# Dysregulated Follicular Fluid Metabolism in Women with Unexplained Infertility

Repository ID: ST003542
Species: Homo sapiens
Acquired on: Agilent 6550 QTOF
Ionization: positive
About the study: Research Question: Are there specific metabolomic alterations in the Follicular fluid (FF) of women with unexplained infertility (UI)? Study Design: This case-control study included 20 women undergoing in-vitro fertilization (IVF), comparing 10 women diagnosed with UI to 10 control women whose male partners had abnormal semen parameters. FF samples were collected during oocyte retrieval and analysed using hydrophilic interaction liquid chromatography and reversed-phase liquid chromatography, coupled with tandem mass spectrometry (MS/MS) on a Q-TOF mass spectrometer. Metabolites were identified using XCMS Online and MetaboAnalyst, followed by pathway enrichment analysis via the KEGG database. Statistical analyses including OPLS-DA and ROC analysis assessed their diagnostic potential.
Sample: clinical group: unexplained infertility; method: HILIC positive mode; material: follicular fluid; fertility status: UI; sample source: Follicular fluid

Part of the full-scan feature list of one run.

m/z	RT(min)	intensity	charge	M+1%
478.7673	9.89	1.0e3	-	-
258.8517	9.89	9.6e2	-	-
500.7552	9.89	8.8e2	-	-
266.1189	9.95	2.3e3	-	-
267.1329	9.95	1.4e3	-	-
174.0623	9.95	1.2e3	-	-
802.6613	9.95	1.0e3	-	-
176.0365	9.95	1.0e3	-	-
269.1126	9.95	9.5e2	-	-
348.1911	9.95	9.3e2	-	-
228.1214	10.03	4.6e3	-	-
245.0912	10.03	3.0e3	-	-
152.0488	10.03	1.4e3	-	-
264.0864	10.03	1.2e3	-	-
682.7056	10.03	9.4e2	-	-
614.4773	10.03	9.0e2	-	-
446.0487	10.03	8.3e2	-	-
622.3101	10.12	7.0e3	1	32
502.8169	10.12	5.3e3	-	-
244.8939	10.12	2.6e3	-	-
246.0922	10.12	2.5e3	-	-
291.1314	10.12	2.5e3	-	-
271.1000	10.12	2.4e3	-	-
134.0295	10.12	1.2e3	-	-
862.6875	10.12	1.2e3	-	-
268.1159	10.12	1.0e3	-	-
124.0379	10.17	3.2e3	-	-
335.0981	10.17	1.1e3	-	-
199.1533	10.17	1.0e3	-	-
167.0355	10.17	1.0e3	-	-
860.6597	10.17	1.0e3	-	-
224.0901	10.17	9.8e2	-	-
982.6446	10.17	9.2e2	-	-
377.2191	10.17	8.9e2	-	-
219.0248	10.17	8.4e2	-	-
922.6197	10.17	7.4e2	-	-
540.7666	10.25	2.3e3	-	-
570.2065	10.25	2.2e3	-	-
900.6369	10.25	9.6e2	-	-
160.1085	10.25	9.5e2	-	-
